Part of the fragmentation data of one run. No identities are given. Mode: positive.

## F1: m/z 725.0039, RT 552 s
|m/z (Th)|int|
|---:|---:|
|87.0463|100|
|117.0924|24|
|175.1352|39|
|203.1310|66|
|341.1974|23|
|359.2023|27|
|417.2486|25|
|551.5089|38|
|704.4774|51|
|704.9825|36|

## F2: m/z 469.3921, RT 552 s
|m/z (Th)|int|
|---:|---:|
|189.0609|8|
|221.0915|8|
|242.3008|10|
|256.1616|9|
|303.0465|9|
|409.3136|9|
|425.1985|9|
|465.9246|9|
|467.3890|10|
|469.3925|100|

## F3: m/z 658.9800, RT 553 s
|m/z (Th)|int|
|---:|---:|
|97.0705|53|
|99.0835|59|
|115.0790|100|
|117.0950|82|
|133.0815|48|
|157.1255|53|
|162.9205|56|
|176.1393|53|
|255.1635|49|
|523.3640|56|

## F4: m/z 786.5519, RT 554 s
|m/z (Th)|int|
|---:|---:|
|117.0941|16|
|124.0886|5|
|175.1359|7|
|186.1246|16|
|233.1802|7|
|234.1826|4|
|331.2097|5|
|350.1748|4|
|371.2493|9|
|786.5528|100|

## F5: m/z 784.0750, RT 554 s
|m/z (Th)|int|
|---:|---:|
|87.0478|20|
|115.0770|31|
|117.0933|100|
|175.1341|78|
|186.1301|41|
|233.1774|38|
|234.1817|19|
|291.2186|21|
|313.2063|21|
|389.2515|24|

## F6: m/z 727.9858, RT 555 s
|m/z (Th)|int|
|---:|---:|
|87.0453|22|
|203.1294|28|
|203.9370|13|
|205.1368|14|
|343.7945|13|
|399.2334|14|
|591.3878|20|
|661.4605|13|
|704.4730|14|
|727.9837|100|

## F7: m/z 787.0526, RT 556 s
|m/z (Th)|int|
|---:|---:|
|117.0940|8|
|175.1345|10|
|176.1377|4|
|233.1790|5|
|284.8119|4|
|313.2019|5|
|621.4324|4|
|728.5579|4|
|785.5389|18|
|787.0526|100|

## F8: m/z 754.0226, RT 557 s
|m/z (Th)|int|
|---:|---:|
|87.0467|100|
|117.0916|27|
|175.1350|24|
|200.1238|27|
|203.1308|46|
|261.1709|39|
|341.1959|26|
|419.2535|23|
|533.3406|23|
|733.4981|40|

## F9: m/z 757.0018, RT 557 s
|m/z (Th)|int|
|---:|---:|
|87.0455|10|
|117.0924|7|
|200.1248|7|
|203.1290|7|
|261.1697|9|
|400.2492|5|
|475.2913|5|
|733.4969|16|
|734.0010|10|
|757.0014|100|

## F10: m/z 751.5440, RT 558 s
|m/z (Th)|int|
|---:|---:|
|87.0474|100|
|117.0944|26|
|145.0903|29|
|157.1243|27|
|175.1361|51|
|203.1316|37|
|229.1439|26|
|261.1681|22|
|341.1933|27|
|689.4532|26|

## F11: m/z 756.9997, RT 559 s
|m/z (Th)|int|
|---:|---:|
|87.0461|16|
|200.1218|9|
|203.1332|8|
|204.1279|6|
|229.1431|8|
|319.2153|6|
|533.3271|8|
|733.4955|9|
|733.9981|7|
|757.0005|100|

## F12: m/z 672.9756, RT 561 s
|m/z (Th)|int|
|---:|---:|
|85.1067|50|
|87.0482|95|
|99.0977|50|
|115.0831|49|
|157.1224|100|
|545.3648|51|
|652.4500|93|
|653.9651|57|
|669.4288|65|
|669.9311|61|

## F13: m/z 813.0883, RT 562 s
|m/z (Th)|int|
|---:|---:|
|117.0916|100|
|175.1353|62|
|176.1351|41|
|186.1265|38|
|233.1770|48|
|291.2177|39|
|313.2004|32|
|389.2476|24|
|545.3721|27|
|785.5262|25|

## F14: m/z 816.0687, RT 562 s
|m/z (Th)|int|
|---:|---:|
|117.0931|17|
|175.1350|13|
|186.1264|9|
|234.1785|9|
|291.2271|10|
|313.2007|9|
|371.2412|7|
|785.5071|7|
|814.5664|17|
|816.0700|100|

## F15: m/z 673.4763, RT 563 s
|m/z (Th)|int|
|---:|---:|
|117.0928|29|
|119.0888|20|
|136.0857|25|
|157.1236|100|
|190.9012|29|
|215.1656|35|
|342.7783|37|
|429.2847|49|
|653.4600|24|
|670.4519|35|

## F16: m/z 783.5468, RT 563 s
|m/z (Th)|int|
|---:|---:|
|87.0468|92|
|115.0791|45|
|117.0936|37|
|175.1365|33|
|200.1244|30|
|203.1290|100|
|261.1739|44|
|341.1993|29|
|417.2446|43|
|762.5192|47|

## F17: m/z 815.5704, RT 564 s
|m/z (Th)|int|
|---:|---:|
|117.0924|10|
|175.1339|11|
|233.1776|13|
|234.1810|11|
|389.2539|12|
|447.2986|10|
|505.3455|9|
|785.5188|8|
|786.5155|7|
|815.5692|100|

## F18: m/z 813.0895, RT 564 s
|m/z (Th)|int|
|---:|---:|
|99.0821|39|
|117.0912|89|
|157.1023|44|
|158.1095|35|
|175.1341|100|
|186.1250|72|
|215.1474|43|
|244.1694|48|
|255.1581|38|
|291.2158|60|

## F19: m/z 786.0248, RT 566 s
|m/z (Th)|int|
|---:|---:|
|145.0887|5|
|203.1288|14|
|255.1532|5|
|261.1716|6|
|341.1942|5|
|417.2525|6|
|533.3382|5|
|762.5236|8|
|763.0262|9|
|786.0216|100|

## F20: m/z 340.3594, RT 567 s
|m/z (Th)|int|
|---:|---:|
|97.1015|9|
|102.0926|9|
|116.1308|10|
|117.1140|9|
|184.8906|9|
|198.1293|9|
|200.2054|10|
|270.0280|11|
|288.3138|10|
|340.3604|100|

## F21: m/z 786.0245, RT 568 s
|m/z (Th)|int|
|---:|---:|
|87.0485|15|
|88.0534|13|
|145.0870|16|
|221.9725|13|
|337.0031|14|
|762.5104|16|
|782.7769|14|
|783.1934|18|
|784.1984|17|
|786.0237|100|

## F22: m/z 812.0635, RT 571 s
|m/z (Th)|int|
|---:|---:|
|87.0468|100|
|115.0746|34|
|117.0944|56|
|157.1237|36|
|175.1343|52|
|200.1243|89|
|203.1290|85|
|258.1650|37|
|261.1717|35|
|765.4950|32|

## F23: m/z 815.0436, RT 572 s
|m/z (Th)|int|
|---:|---:|
|87.0462|31|
|203.1307|17|
|229.1445|11|
|261.1716|10|
|313.2027|11|
|417.2467|10|
|591.3713|10|
|791.5356|20|
|792.0403|10|
|815.0454|100|

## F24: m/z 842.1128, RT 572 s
|m/z (Th)|int|
|---:|---:|
|117.0908|100|
|157.1046|45|
|159.1443|42|
|175.1345|81|
|186.1250|57|
|215.1465|41|
|234.1804|28|
|313.2009|27|
|505.3407|38|
|545.3707|31|

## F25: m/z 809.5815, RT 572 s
|m/z (Th)|int|
|---:|---:|
|87.0460|100|
|88.0505|14|
|117.0933|34|
|145.0892|19|
|203.1291|56|
|233.1763|18|
|234.1892|23|
|261.1695|16|
|341.1960|21|
|766.5120|16|

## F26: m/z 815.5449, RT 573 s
|m/z (Th)|int|
|---:|---:|
|87.0484|32|
|115.0746|12|
|145.0860|12|
|157.1235|18|
|203.1338|11|
|341.1901|15|
|417.2498|14|
|791.5308|10|
|792.5602|10|
|815.5443|100|

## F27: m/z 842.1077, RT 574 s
|m/z (Th)|int|
|---:|---:|
|80.9482|44|
|88.0494|46|
|115.0764|44|
|117.0931|100|
|175.1321|96|
|294.9431|45|
|313.1987|54|
|389.2600|47|
|429.2835|54|
|447.2908|44|

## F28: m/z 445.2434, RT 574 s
|m/z (Th)|int|
|---:|---:|
|80.9517|9|
|178.9061|10|
|179.8087|9|
|341.1951|10|
|342.1933|9|
|398.3815|10|
|399.2360|19|
|443.1476|9|
|443.3257|14|
|445.2423|100|

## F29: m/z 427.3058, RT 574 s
|m/z (Th)|int|
|---:|---:|
|80.9517|18|
|82.9420|11|
|107.9694|10|
|149.1342|11|
|240.1444|10|
|259.0381|10|
|367.3285|11|
|425.2905|18|
|425.4709|10|
|427.3059|100|

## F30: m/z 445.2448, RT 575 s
|m/z (Th)|int|
|---:|---:|
|107.9694|23|
|143.0317|10|
|184.8912|23|
|247.0757|10|
|316.9817|16|
|321.2146|11|
|399.2376|36|
|400.2411|12|
|443.3398|33|
|445.2394|100|

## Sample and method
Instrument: maxis
Preparation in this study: Untargeted reversed-phase C18 HRLC-MS/MS on a Bruker maxis instrument.
Run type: medium control
Medium: RPMI
Study: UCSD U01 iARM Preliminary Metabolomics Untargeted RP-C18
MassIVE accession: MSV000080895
